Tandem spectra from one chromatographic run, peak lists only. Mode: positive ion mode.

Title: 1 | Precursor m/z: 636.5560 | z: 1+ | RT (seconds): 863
#1 [619.4116 100.0]
#2 [601.4565 66.9]
#3 [618.4999 39.9]
#4 [339.2101 18.1]
#5 [337.1810 17.9]
#6 [600.4979 8.3]
#7 [338.1780 7.6]
#8 [283.2755 7.2]
#9 [309.2997 6.0]

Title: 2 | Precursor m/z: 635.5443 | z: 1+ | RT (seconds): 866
#1 [618.4695 100.0]
#2 [600.4433 24.6]
#3 [617.4984 10.5]
#4 [337.2131 8.8]
#5 [338.2571 7.4]

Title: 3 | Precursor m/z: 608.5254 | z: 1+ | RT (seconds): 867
#1 [573.4081 100.0]
#2 [591.3868 83.3]
#3 [337.2008 33.1]
#4 [311.2105 21.8]
#5 [590.7204 6.9]
#6 [313.2410 4.9]
#7 [339.2000 3.3]
#8 [335.2406 3.1]

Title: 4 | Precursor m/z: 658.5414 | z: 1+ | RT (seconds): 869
#1 [641.3733 100.0]
#2 [337.2386 55.0]
#3 [313.2307 52.7]
#4 [623.4757 21.2]
#5 [311.1683 13.4]
#6 [385.2036 7.2]
#7 [361.3142 6.1]
#8 [293.2929 5.8]
#9 [287.1361 4.9]
#10 [339.3405 3.7]
#11 [269.2468 3.0]
#12 [312.2622 2.5]
#13 [549.5331 2.3]

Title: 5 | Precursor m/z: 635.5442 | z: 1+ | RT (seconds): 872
#1 [618.4316 100.0]
#2 [600.4454 26.0]
#3 [617.4678 12.8]
#4 [337.2064 8.9]
#5 [338.2089 7.8]
#6 [599.5444 2.9]

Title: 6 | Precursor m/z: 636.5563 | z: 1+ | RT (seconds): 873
#1 [619.4442 100.0]
#2 [618.4948 71.8]
#3 [601.4591 59.9]
#4 [339.1981 19.7]
#5 [337.2233 18.4]
#6 [600.4921 14.5]
#7 [338.2488 11.4]

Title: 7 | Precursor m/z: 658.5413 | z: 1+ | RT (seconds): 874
#1 [641.4141 100.0]
#2 [337.2180 64.5]
#3 [313.1920 55.3]
#4 [623.4537 19.1]
#5 [311.1872 14.7]
#6 [293.1629 9.5]
#7 [385.3246 7.7]
#8 [361.2782 7.6]
#9 [287.1750 5.5]
#10 [339.2933 4.9]
#11 [269.2481 3.5]
#12 [549.4957 2.8]
#13 [285.2615 2.2]
#14 [359.2313 2.1]

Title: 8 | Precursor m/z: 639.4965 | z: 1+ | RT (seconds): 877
#1 [359.1759 100.0]
#2 [311.2384 75.0]
#3 [283.2383 58.7]
#4 [303.1798 37.8]
#5 [337.2135 30.1]
#6 [312.2572 18.2]
#7 [284.3131 12.8]
#8 [621.3719 6.2]
#9 [357.1443 5.7]
#10 [383.3376 5.3]
#11 [301.1805 4.5]
#12 [327.2357 4.3]
#13 [358.0653 3.4]
#14 [361.2018 3.2]

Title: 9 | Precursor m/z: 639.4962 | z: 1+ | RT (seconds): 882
#1 [359.1512 100.0]
#2 [311.2846 69.7]
#3 [283.2301 52.3]
#4 [303.1638 37.3]
#5 [337.1985 32.1]
#6 [312.2857 14.5]
#7 [284.3523 11.6]
#8 [301.3000 4.4]
#9 [357.1434 4.0]
#10 [383.2902 3.2]
#11 [339.3038 2.6]
#12 [327.1981 2.5]
#13 [328.3272 2.4]
#14 [358.0793 2.2]

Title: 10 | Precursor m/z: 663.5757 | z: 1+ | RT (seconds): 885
#1 [607.2108 100.0]
#2 [351.1607 57.0]
#3 [407.1981 51.0]
#4 [327.1404 37.0]
#5 [551.1620 34.7]
#6 [383.1782 28.3]
#7 [359.3159 20.6]
#8 [337.2657 9.7]
#9 [313.3088 8.7]
#10 [607.7576 5.1]
#11 [385.2605 4.8]
#12 [646.4924 3.0]
#13 [495.2000 2.9]
#14 [325.2434 2.6]

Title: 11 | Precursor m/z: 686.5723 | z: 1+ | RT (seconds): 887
#1 [669.5294 100.0]
#2 [430.9123 74.5]
#3 [668.5115 36.3]
#4 [341.1463 34.0]
#5 [429.9306 27.6]
#6 [428.9893 22.9]
#7 [340.2060 20.7]
#8 [339.3231 15.7]
#9 [355.0981 14.8]
#10 [343.1018 14.1]
#11 [651.4333 13.3]
#12 [357.0910 11.9]
#13 [641.4603 10.2]
#14 [337.1314 9.7]

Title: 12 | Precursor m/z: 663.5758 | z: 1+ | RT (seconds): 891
#1 [607.2263 100.0]
#2 [351.2262 50.1]
#3 [407.2153 42.7]
#4 [327.1451 32.0]
#5 [551.2452 29.5]
#6 [383.2663 20.8]
#7 [359.2086 20.7]
#8 [313.3261 9.2]
#9 [337.2000 8.4]
#10 [607.7475 5.5]
#11 [385.2539 2.6]
#12 [335.3424 2.1]

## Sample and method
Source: Mus musculus
Mass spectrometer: LTQ-FT Thermo Scientific
Study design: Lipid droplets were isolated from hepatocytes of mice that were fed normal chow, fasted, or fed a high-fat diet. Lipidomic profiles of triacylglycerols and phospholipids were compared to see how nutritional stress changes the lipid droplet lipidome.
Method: TG positive mode LC-MS, LTQ ion trap
Genotype: wild type
Treatment: fasted, normal chow diet
Material: hepatocyte lipid droplets
Dataset: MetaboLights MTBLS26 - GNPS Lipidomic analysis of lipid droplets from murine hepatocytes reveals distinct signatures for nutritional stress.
